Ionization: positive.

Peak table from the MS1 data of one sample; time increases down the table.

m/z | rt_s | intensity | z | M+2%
538.291 | 702 | 2.0e1 | - | -
529.245 | 702 | 1.3e1 | - | -
279.234 | 703 | 2.5e1 | - | -
507.267 | 703 | 1.5e1 | - | -
354.265 | 703 | 1.9e1 | - | -
635.200 | 703 | 1.0e1 | - | -
182.963 | 704 | 2.7e1 | - | -
139.985 | 705 | 5.1e1 | - | -
143.960 | 705 | 3.0e1 | - | -
117.956 | 705 | 1.4e1 | - | -
159.962 | 706 | 1.7e1 | - | -
147.966 | 706 | 9.1e0 | - | -
537.292 | 707 | 6.2e1 | - | -
579.281 | 707 | 1.5e1 | - | -
115.962 | 708 | 3.2e1 | - | -
114.966 | 708 | 1.0e1 | - | -
156.982 | 709 | 1.5e1 | - | -
523.259 | 709 | 1.1e1 | - | -
137.959 | 709 | 1.0e1 | - | -
125.957 | 710 | 1.3e1 | - | -
522.267 | 710 | 2.2e1 | - | -
101.509 | 710 | 1.1e1 | - | -
184.982 | 711 | 4.2e1 | - | -
137.963 | 711 | 1.2e1 | - | -
126.958 | 711 | 1.1e1 | - | -
140.951 | 712 | 1.7e1 | - | -
471.220 | 712 | 9.1e0 | - | -
496.339 | 712 | 2.5e1 | - | -
143.958 | 713 | 5.1e1 | - | -
101.505 | 713 | 1.2e1 | - | -
157.082 | 714 | 1.6e1 | - | -
112.515 | 714 | 2.3e1 | - | -
117.957 | 714 | 1.2e1 | - | -
440.351 | 715 | 3.1e1 | - | -
110.016 | 716 | 4.4e1 | - | -
379.301 | 716 | 2.9e1 | - | -
130.964 | 716 | 2.2e1 | - | -
522.273 | 716 | 2.1e1 | - | -
113.012 | 716 | 2.0e1 | - | -
313.232 | 717 | 4.5e1 | - | -
143.955 | 717 | 3.8e1 | - | -
507.264 | 717 | 1.0e1 | - | -
124.961 | 717 | 9.1e0 | - | -
128.950 | 718 | 4.1e1 | - | -
410.331 | 718 | 1.4e1 | - | -
335.271 | 718 | 5.3e1 | - | -
484.376 | 718 | 3.2e1 | - | -
454.280 | 719 | 3.3e1 | - | -
291.250 | 719 | 1.8e1 | - | -
145.953 | 719 | 2.0e1 | - | -
313.238 | 720 | 4.6e1 | - | -
489.247 | 720 | 1.6e1 | - | -
112.953 | 720 | 1.4e1 | - | -
157.078 | 720 | 1.1e1 | - | -
186.960 | 720 | 5.6e1 | - | -
141.957 | 720 | 5.6e1 | - | -
143.960 | 720 | 4.3e1 | - | -
396.324 | 720 | 2.0e1 | - | -
111.977 | 721 | 1.4e1 | - | -
335.266 | 721 | 5.5e1 | - | -
415.295 | 721 | 3.4e1 | - | -
158.000 | 721 | 1.3e1 | - | -
143.070 | 721 | 9.1e0 | - | -
445.302 | 722 | 5.2e1 | - | -
113.015 | 722 | 2.3e1 | - | -
157.996 | 722 | 1.3e1 | - | -
182.966 | 723 | 3.5e1 | - | -
484.372 | 723 | 1.9e1 | - | -
380.320 | 723 | 1.7e1 | - | -
115.966 | 723 | 3.0e1 | - | -
498.376 | 723 | 1.4e1 | - | -
528.415 | 724 | 1.9e1 | - | -
142.984 | 724 | 9.7e0 | - | -
186.958 | 725 | 4.7e1 | - | -
440.358 | 725 | 2.9e1 | - | -
379.302 | 725 | 2.7e1 | - | -
335.269 | 726 | 5.8e1 | - | -
113.961 | 726 | 4.7e1 | - | -
402.281 | 726 | 2.0e1 | - | -
497.334 | 727 | 3.1e1 | - | -
277.174 | 727 | 1.3e1 | - | -
396.331 | 727 | 2.2e1 | - | -
143.957 | 728 | 3.7e1 | - | -
366.316 | 728 | 2.1e1 | - | -
454.286 | 729 | 3.2e1 | - | -
440.352 | 729 | 2.9e1 | - | -
101.073 | 729 | 1.4e1 | - | -
126.961 | 729 | 1.1e1 | - | -
503.347 | 729 | 1.1e1 | - | -
140.952 | 730 | 1.8e1 | - | -
446.320 | 730 | 1.4e1 | - | -
100.012 | 730 | 1.5e1 | - | -
145.931 | 730 | 1.2e1 | - | -
158.959 | 731 | 5.8e1 | - | -
327.241 | 731 | 2.5e1 | - | -
114.962 | 731 | 9.1e0 | - | -
165.987 | 731 | 1.8e1 | - | -
445.305 | 732 | 5.2e1 | - | -
335.272 | 732 | 4.9e1 | - | -
597.298 | 732 | 1.2e1 | - | -
410.338 | 732 | 1.8e1 | - | -
313.231 | 733 | 5.6e1 | - | -
101.008 | 733 | 1.1e1 | - | -
182.962 | 734 | 4.0e1 | - | -
358.259 | 734 | 1.7e1 | - | -
163.988 | 734 | 1.0e1 | - | -
159.960 | 734 | 9.1e0 | - | -
371.276 | 734 | 4.2e1 | - | -
241.884 | 734 | 2.9e1 | - | -
379.300 | 734 | 2.5e1 | - | -
112.965 | 734 | 1.1e1 | - | -
415.303 | 735 | 2.7e1 | - | -
223.986 | 735 | 2.4e1 | - | -
100.010 | 735 | 1.6e1 | - | -
158.002 | 735 | 1.2e1 | - | -
101.504 | 736 | 1.0e1 | - | -
139.982 | 737 | 6.1e1 | - | -
137.960 | 737 | 1.2e1 | - | -
165.985 | 738 | 1.9e1 | - | -
184.981 | 738 | 3.8e1 | - | -
140.992 | 738 | 3.0e1 | - | -
101.071 | 738 | 1.7e1 | - | -
154.974 | 739 | 2.3e1 | - | -
100.956 | 739 | 9.1e0 | - | -
157.082 | 740 | 1.8e1 | - | -
497.337 | 740 | 3.0e1 | - | -
371.270 | 740 | 2.9e1 | - | -
112.514 | 740 | 2.5e1 | - | -
128.949 | 741 | 3.3e1 | - | -
157.995 | 741 | 1.1e1 | - | -
182.966 | 741 | 4.5e1 | - | -
137.965 | 742 | 1.7e1 | - | -
140.996 | 742 | 3.8e1 | - | -
361.229 | 742 | 2.2e1 | - | -
125.965 | 742 | 1.5e1 | - | -
117.958 | 743 | 1.5e1 | - | -
144.983 | 743 | 1.0e1 | - | -
140.993 | 744 | 3.7e1 | - | -
143.956 | 745 | 4.9e1 | 1 | -
108.959 | 745 | 1.4e1 | - | -
126.970 | 745 | 1.2e1 | - | -
178.994 | 745 | 1.0e1 | - | -
157.077 | 746 | 1.5e1 | - | -
143.066 | 746 | 1.3e1 | - | -
113.963 | 746 | 4.9e1 | - | -
111.516 | 747 | 4.1e1 | - | -
128.952 | 747 | 3.3e1 | - | -
145.956 | 748 | 2.0e1 | - | -
100.012 | 749 | 1.4e1 | - | -
243.884 | 749 | 2.3e1 | - | -
140.954 | 749 | 2.0e1 | - | -
100.952 | 749 | 1.3e1 | - | -
523.346 | 750 | 1.9e1 | - | -
149.021 | 750 | 1.7e1 | - | -
110.518 | 752 | 1.2e1 | - | -
155.972 | 752 | 1.1e1 | - | -
245.882 | 752 | 1.4e1 | - | -
517.376 | 752 | 1.2e1 | - | -
102.505 | 752 | 9.1e0 | - | -
124.957 | 753 | 1.3e1 | - | -
113.013 | 753 | 2.7e1 | - | -
138.970 | 754 | 1.3e1 | - | -
158.959 | 754 | 5.1e1 | - | -
523.355 | 754 | 2.0e1 | - | -
149.987 | 754 | 1.1e1 | - | -
101.068 | 755 | 2.3e1 | - | -
117.957 | 755 | 1.9e1 | - | -
245.877 | 755 | 1.8e1 | - | -
241.883 | 756 | 2.5e1 | - | -
137.963 | 756 | 1.4e1 | - | -
184.981 | 757 | 4.6e1 | - | -
100.011 | 757 | 2.1e1 | - | -
101.005 | 757 | 1.2e1 | - | -
561.391 | 757 | 8.8e0 | - | -
157.082 | 758 | 1.9e1 | - | -
125.963 | 758 | 1.4e1 | - | -
149.024 | 758 | 2.1e1 | - | -
140.993 | 760 | 3.0e1 | - | -
113.960 | 760 | 4.2e1 | - | -
223.985 | 760 | 3.1e1 | - | -
473.338 | 760 | 2.6e1 | - | -
100.007 | 760 | 1.8e1 | - | -
517.358 | 761 | 1.7e1 | - | -
241.881 | 762 | 3.3e1 | - | -
158.961 | 762 | 5.5e1 | - | -
429.315 | 762 | 3.3e1 | - | -
101.503 | 763 | 1.2e1 | - | -
256.923 | 763 | 9.1e0 | - | -
137.965 | 763 | 1.8e1 | - | -
157.085 | 764 | 1.7e1 | - | -
143.063 | 764 | 1.1e1 | - | -
241.885 | 764 | 3.1e1 | - | -
142.987 | 765 | 1.8e1 | - | -
512.399 | 765 | 9.3e0 | - | -
154.965 | 765 | 3.8e1 | - | -
110.017 | 765 | 3.5e1 | - | -
138.972 | 765 | 1.5e1 | - | -
366.364 | 765 | 1.3e1 | - | -
155.966 | 765 | 9.2e0 | - | -
184.980 | 766 | 4.2e1 | - | -
